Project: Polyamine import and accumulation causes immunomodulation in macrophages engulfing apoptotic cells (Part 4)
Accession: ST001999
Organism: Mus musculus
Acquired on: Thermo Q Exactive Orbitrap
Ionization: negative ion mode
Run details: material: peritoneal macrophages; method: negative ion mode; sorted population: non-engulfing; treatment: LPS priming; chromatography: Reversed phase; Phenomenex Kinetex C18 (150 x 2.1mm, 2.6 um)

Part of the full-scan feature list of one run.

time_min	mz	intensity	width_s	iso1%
1.74	83.024	3.4e6	5	-
1.74	106.040	3.1e6	3	-
1.74	228.160	8.9e5	1	-
1.74	86.023	7.1e5	33	-
1.74	101.059	1.8e5	70	-
1.74	262.976	1.8e5	5	-
1.75	248.080	9.4e5	2	25
1.75	185.117	2.2e5	2	-
1.75	243.160	2.1e5	2	-
1.77	112.984	5.5e6	13	-
1.77	103.013	2.2e6	6	2
1.77	82.028	4.4e5	8	-
1.77	114.935	3.5e5	10	-
1.77	448.307	2.6e5	2	31
1.77	156.065	1.7e5	27	-
1.77	106.040	3.5e6	2	-
1.77	362.969	3.8e5	1	-
1.77	318.979	2.3e5	2	-
1.78	242.176	4.2e6	2	14
1.78	87.018	1.7e5	61	-
1.79	109.039	1.6e6	19	5
1.79	129.054	7.8e5	48	-
1.79	124.050	6.8e5	20	-
1.79	115.039	6.3e5	41	5
1.79	110.035	2.7e5	11	-
1.79	142.050	2.0e5	20	-
1.79	145.051	1.9e5	9	-
1.79	73.028	1.8e5	67	-
1.80	299.044	6.9e5	4	-
1.80	123.055	4.0e5	20	-
1.80	412.966	3.1e5	1	-
1.80	240.081	2.9e5	6	-
1.80	128.034	2.3e5	62	-
1.80	83.024	3.3e6	1	-
1.80	97.039	8.8e5	32	-
1.80	72.008	5.8e5	29	-
1.82	221.067	2.0e5	6	-
1.82	239.077	8.2e6	6	-
1.82	285.083	5.2e6	6	8
1.82	299.098	4.8e6	6	10
1.82	106.040	3.4e6	4	-
1.82	103.013	2.0e6	7	-
1.82	121.028	1.0e6	15	6
1.82	240.077	6.0e5	5	-
1.82	241.074	5.6e5	5	5
1.82	82.040	5.4e5	17	-
1.82	161.099	4.4e5	7	9
1.82	275.054	3.2e5	6	6
1.82	116.034	2.6e5	44	-
1.83	129.091	8.4e5	2	6
1.83	99.018	5.0e5	63	-
1.83	82.028	4.4e5	9	-
1.83	87.044	2.4e5	80	-
1.85	83.024	3.3e6	3	-
1.85	297.153	5.2e6	2	17
1.85	265.148	2.1e6	2	12
1.86	182.988	2.3e5	3	-
1.86	144.044	2.1e5	2	-
1.86	83.024	3.1e6	1	-
1.86	188.971	3.4e5	5	-
1.86	199.133	1.7e5	2	12
1.87	117.927	4.2e5	64	7
1.88	311.168	1.5e7	2	18
1.88	116.927	3.8e6	48	-
1.88	293.176	1.4e6	2	17
1.88	153.055	6.3e5	2	10
1.88	169.050	6.0e5	2	7
1.88	125.023	5.6e5	2	5
1.88	109.028	4.4e5	2	-
1.88	379.156	2.7e5	2	17
1.88	124.015	2.4e5	2	-
1.88	123.901	2.4e5	5	-
1.88	114.933	2.0e5	19	-
1.88	108.020	1.7e5	3	-
1.88	247.082	1.7e5	2	-
1.88	309.174	2.5e5	2	15
1.90	221.121	6.1e6	10	8
1.90	116.927	3.3e6	9	-
1.90	207.105	1.4e6	10	7
1.90	325.184	1.5e7	2	20
1.90	119.034	2.7e5	15	-
1.90	393.171	2.2e5	2	18
1.90	183.010	1.7e5	4	-
1.91	106.040	3.2e6	3	-
1.93	339.199	8.9e6	3	21
1.93	134.893	6.9e5	3	-
1.93	136.890	2.2e5	3	-
1.93	307.195	1.7e5	2	14
1.94	143.106	3.3e7	2	8
1.94	305.215	3.5e5	3	18
1.95	127.000	6.0e5	4	-
1.95	121.028	4.2e5	4	-
1.95	211.094	2.3e5	2	6
1.96	375.293	8.1e5	13	22
1.96	365.218	2.1e5	15	-
1.96	467.286	1.8e5	13	-
1.96	106.040	3.9e6	1	-
1.97	351.202	3.7e5	11	19
1.99	83.023	2.0e6	6	-
1.99	293.176	4.6e5	2	18
2.02	239.059	5.9e5	2	-
2.06	106.039	4.5e6	2	-
2.07	109.039	6.1e5	9	-
2.07	157.122	1.3e6	2	9
2.07	124.050	3.0e5	11	-
2.12	106.040	4.9e6	4	-
2.15	108.019	2.5e5	6	-
2.17	83.024	1.6e6	3	-
2.18	106.039	6.6e6	2	-
2.18	120.019	5.1e5	4	-
2.20	83.024	1.7e6	2	-
2.20	107.035	1.2e6	6	-
2.21	73.015	2.8e5	11	-
2.25	106.039	1.5e7	2	5
2.25	83.023	3.1e6	2	-
2.25	145.051	9.6e5	5	-
2.26	120.019	5.7e5	17	-
2.29	83.023	3.7e6	3	-
2.29	107.043	1.1e6	2	2
2.31	106.039	1.8e7	2	-
2.31	107.035	3.5e6	7	-
2.31	389.309	1.3e6	61	24
2.31	134.035	4.9e5	11	-
2.31	108.019	4.7e5	13	-
2.35	106.039	1.7e7	2	6
2.35	145.051	1.1e6	6	-
2.37	107.035	3.5e6	3	-
2.38	93.008	4.0e5	16	-
2.40	65.013	4.7e5	16	-
2.42	108.019	4.7e5	3	-
2.43	106.039	1.9e7	7	6
2.43	116.927	3.9e6	10	-
2.43	107.035	3.7e6	4	-
2.43	145.051	1.2e6	6	-
2.43	118.040	6.0e5	16	-
2.43	116.024	3.5e5	24	-
2.43	82.028	3.4e5	25	-
2.44	83.023	3.9e6	3	-
2.47	107.043	1.2e6	1	-
2.48	107.035	3.4e6	3	-
2.48	145.051	1.2e6	4	-
2.49	107.043	1.1e6	1	-
2.51	116.927	3.9e6	10	-
2.52	106.039	1.9e7	5	6
2.52	83.023	4.1e6	2	-
2.52	109.039	8.9e5	19	-
2.52	124.050	4.7e5	22	-
2.55	145.051	1.1e6	4	-
2.56	227.201	2.3e5	2	14
2.58	83.023	3.9e6	4	-
2.60	106.039	1.7e7	3	-
2.60	83.023	3.7e6	2	-
2.63	108.019	4.5e5	8	-
2.64	106.039	1.8e7	2	-
2.65	279.233	4.4e5	2	21
2.66	82.028	3.5e5	4	-
2.66	107.035	3.6e6	2	-
2.66	107.043	1.2e6	3	2
2.69	83.024	4.0e6	2	-
2.78	107.035	3.8e6	10	-
2.78	145.051	1.3e6	9	-
2.78	109.039	8.6e5	45	-
2.78	120.019	5.6e5	20	-
2.78	124.050	4.9e5	16	-
2.82	145.051	1.2e6	2	-
2.82	120.019	5.7e5	2	-
2.82	108.019	4.8e5	12	-
2.85	83.024	3.5e6	2	-
2.87	108.019	5.3e5	3	-
2.91	107.035	4.6e6	2	-
2.92	106.039	2.2e7	3	-
2.93	255.232	7.3e6	2	17
2.93	107.035	4.4e6	1	-
2.93	585.528	1.9e5	3	42
2.94	106.039	2.2e7	2	6
2.94	145.051	1.4e6	10	-
2.97	83.023	4.3e6	2	-
2.97	281.248	6.2e5	2	20
3.01	120.019	8.3e5	11	-
3.02	106.039	2.5e7	2	6
3.02	107.035	5.1e6	7	-
3.02	116.927	4.2e6	34	-
3.02	145.051	1.6e6	5	-
3.03	116.024	6.5e5	16	-
3.05	108.019	7.3e5	11	-
3.05	120.019	9.8e5	4	-
3.06	83.023	4.7e6	4	-
3.07	124.014	4.7e5	16	-
3.09	106.039	2.5e7	4	6
3.09	107.035	5.4e6	3	-
3.11	83.023	4.7e6	2	-
3.15	108.019	8.6e5	6	-
3.17	83.023	4.7e6	3	-
3.17	106.039	2.5e7	4	-
3.17	107.035	5.4e6	4	-
3.17	116.024	7.3e5	8	-
3.20	83.023	4.7e6	3	-
3.20	107.043	1.5e6	4	2
3.21	107.035	5.7e6	3	-
3.23	106.039	2.7e7	3	6
3.23	83.023	5.1e6	3	-
3.23	145.051	1.8e6	10	-
3.23	120.019	1.2e6	10	-
3.23	108.019	8.9e5	5	-
3.23	116.024	8.3e5	6	-
3.23	124.014	6.3e5	15	-
3.23	66.008	5.1e5	52	3
3.24	116.927	3.9e6	5	-
3.26	145.051	1.6e6	2	-
3.26	108.019	8.3e5	2	-
3.26	120.019	1.2e6	3	-
3.27	106.039	2.5e7	2	-
3.29	106.039	2.7e7	1	6
3.29	107.035	5.7e6	3	-
3.29	116.927	4.0e6	14	-
3.29	145.051	1.8e6	3	-
3.29	134.058	2.3e5	51	-
3.31	106.039	2.6e7	1	-
3.31	120.019	1.2e6	1	-
3.32	107.035	5.4e6	1	-
3.32	108.019	9.5e5	5	-
3.32	134.035	8.0e5	63	-
3.32	123.030	2.0e5	47	-
3.34	65.013	9.9e5	31	-
3.34	83.023	4.9e6	5	-
3.34	68.013	4.7e5	89	-
3.36	108.019	9.0e5	3	-
3.40	65.013	9.5e5	15	-
3.40	106.039	2.6e7	4	-
3.40	107.035	5.6e6	6	-
3.43	108.019	9.1e5	6	-
3.43	80.000	6.9e5	29	4
3.45	106.039	2.6e7	3	6
3.45	107.035	6.1e6	5	-
3.45	83.024	5.1e6	7	-
3.45	145.051	1.7e6	5	-
3.45	283.264	4.9e6	3	20
3.45	118.040	9.2e5	77	-
3.46	93.008	1.1e6	37	-
3.47	69.008	8.9e5	46	-
3.50	116.927	3.8e6	3	-
3.51	106.039	2.6e7	4	-
3.51	92.024	1.4e6	78	-
3.52	120.019	1.3e6	9	-
3.52	89.013	1.8e5	47	-
3.54	107.035	5.7e6	3	-
3.54	83.024	5.0e6	3	-
3.55	121.027	2.6e5	52	-
3.55	120.019	1.3e6	2	-
3.55	108.019	9.3e5	3	5
3.55	116.024	8.4e5	15	-
3.55	155.035	2.0e5	51	-
3.57	65.997	4.9e5	54	-
3.57	73.015	3.0e5	46	-
3.57	83.024	5.0e6	2	-
3.57	107.043	1.5e6	3	3
3.60	106.039	2.8e7	3	6
3.60	83.023	5.5e6	4	-
3.60	172.062	5.2e5	61	-
3.60	158.046	2.9e5	56	-
3.60	161.046	2.4e5	67	-
3.60	108.019	9.2e5	5	-
3.60	104.024	3.0e5	57	-
3.65	83.024	4.6e6	3	-
3.66	100.998	1.0e6	52	2
3.66	117.019	5.8e5	50	-
3.66	159.030	2.9e5	45	-
3.66	144.019	2.2e5	44	-
3.66	69.008	9.6e5	10	-
3.68	106.039	2.8e7	4	6
3.68	107.035	6.1e6	10	4
3.68	83.023	5.0e6	3	-
3.68	131.035	2.0e6	55	6
3.68	145.051	1.8e6	14	-
3.68	120.019	1.3e6	9	-
3.68	93.008	1.2e6	10	-
3.68	90.008	1.1e6	45	-
3.68	122.035	1.1e6	72	-
3.68	130.040	9.7e5	89	-
3.68	108.019	9.7e5	5	-
3.68	99.018	9.6e5	55	-
3.68	134.035	8.4e5	22	-
3.68	118.003	8.2e5	43	5
3.68	124.014	6.6e5	20	-
3.68	157.051	6.2e5	89	-
3.68	94.003	5.1e5	49	-
3.68	97.003	4.4e5	46	-
3.68	147.030	4.0e5	46	-
3.68	132.019	3.8e5	44	-
3.68	109.003	3.2e5	46	-
3.68	119.024	3.1e5	51	8
3.68	141.019	3.0e5	43	8
3.68	146.035	2.9e5	57	-
3.68	135.030	2.8e5	57	-
3.68	121.998	2.8e5	44	-
3.68	123.019	2.5e5	51	-
3.68	133.998	2.4e5	43	-
3.68	138.030	2.3e5	56	-
3.68	143.035	2.3e5	52	-
3.68	213.089	2.2e5	62	-
3.68	133.014	1.9e5	44	-
3.68	84.008	1.9e5	58	-
3.68	136.014	1.8e5	45	-
3.68	121.003	1.8e5	43	-
3.68	173.046	1.7e5	62	-
3.69	80.000	6.8e5	15	-
3.70	83.024	4.8e6	3	-
3.70	108.055	2.3e5	56	-
3.73	124.050	5.5e5	53	-
3.74	106.040	2.8e7	2	6
3.74	83.023	6.1e6	2	3
3.74	114.933	9.6e5	3	-
3.74	121.050	8.5e5	91	6
3.74	186.077	3.2e5	91	12
3.74	116.927	2.1e7	3	0
3.74	117.927	2.4e6	4	7
3.74	133.051	1.1e6	91	7
3.74	158.938	4.7e5	7	-
3.74	163.061	4.2e5	89	8
3.74	147.066	4.0e5	91	-
3.74	149.046	2.5e5	88	-
3.74	175.061	1.7e5	91	-
3.75	134.893	1.5e6	1	-
3.75	132.055	1.0e6	91	7
3.75	120.055	9.7e5	91	6
3.75	110.034	6.3e5	6	5
3.75	136.050	4.7e5	70	6
3.75	136.890	4.4e5	1	-
3.75	159.066	3.7e5	91	8
3.75	148.050	3.7e5	89	9
3.75	171.066	3.2e5	91	-
3.75	150.066	2.6e5	3	8
3.75	144.055	1.9e5	38	10
3.75	88.002	2.9e5	2	-
3.75	138.066	2.3e5	3	-
3.75	146.071	1.8e5	3	-
3.75	134.071	1.7e5	3	-
3.76	173.082	2.4e5	3	-
3.76	818.592	1.8e5	2	38
3.77	141.016	1.3e7	1	4
3.77	127.000	3.4e6	1	3
3.77	194.973	5.6e5	2	5
3.77	115.919	4.2e5	1	-
3.77	299.006	3.4e5	1	-
3.77	180.956	2.1e5	2	-
3.77	187.097	1.9e5	1	-
3.77	284.990	1.8e5	1	-
3.77	123.901	6.6e6	2	1
3.77	217.002	3.1e6	1	6
3.77	214.832	2.1e6	1	-
3.77	212.834	1.7e6	1	-
3.77	132.866	1.3e6	2	-
3.77	134.864	1.2e6	2	-
3.77	223.798	1.0e6	2	-
3.77	234.975	1.0e6	1	-
3.77	127.896	9.2e5	2	-
3.77	202.987	8.8e5	1	6
3.77	221.800	7.4e5	2	-
3.77	216.830	7.2e5	1	-
3.77	225.795	5.4e5	2	-
3.77	147.945	5.4e5	2	-
3.77	236.971	3.8e5	1	-
3.77	235.973	3.7e5	1	-
3.77	136.862	3.7e5	2	-
3.77	201.025	2.9e5	1	-
3.77	149.943	2.6e5	2	-
3.77	156.990	1.9e5	1	-
3.78	169.833	1.7e6	1	-
3.78	167.836	1.2e6	1	-
3.78	203.868	1.0e6	2	-
3.78	118.923	9.3e5	2	-
3.78	205.866	9.3e5	2	-
3.78	171.830	8.3e5	1	-
3.78	207.865	1.7e5	2	-
3.78	114.935	8.7e6	3	2
3.78	122.968	1.6e6	1	-
3.78	158.870	1.2e6	1	-
3.78	96.959	1.2e6	2	-
3.78	160.867	1.2e6	1	-
3.78	200.892	8.6e5	1	-
3.78	158.911	6.1e5	4	-
3.78	160.910	5.4e5	4	-
3.78	119.033	4.4e5	13	-
3.78	162.865	4.0e5	1	-
3.78	278.870	2.5e5	1	-
3.78	176.948	2.4e5	4	-
3.79	276.874	7.8e5	2	-
3.80	198.896	4.8e5	5	-
3.80	238.911	3.0e5	4	-
3.80	236.915	2.0e5	3	-
3.80	178.944	1.8e5	6	-
3.80	155.000	8.5e5	30	-
3.80	196.901	4.0e5	14	-
3.80	98.970	3.6e5	7	-
3.81	162.892	4.7e5	7	-
3.81	160.891	3.2e5	6	-
3.81	159.893	3.2e5	6	-
3.81	156.894	2.8e5	7	-
3.81	164.894	1.9e5	5	-
3.81	158.892	1.7e5	6	-
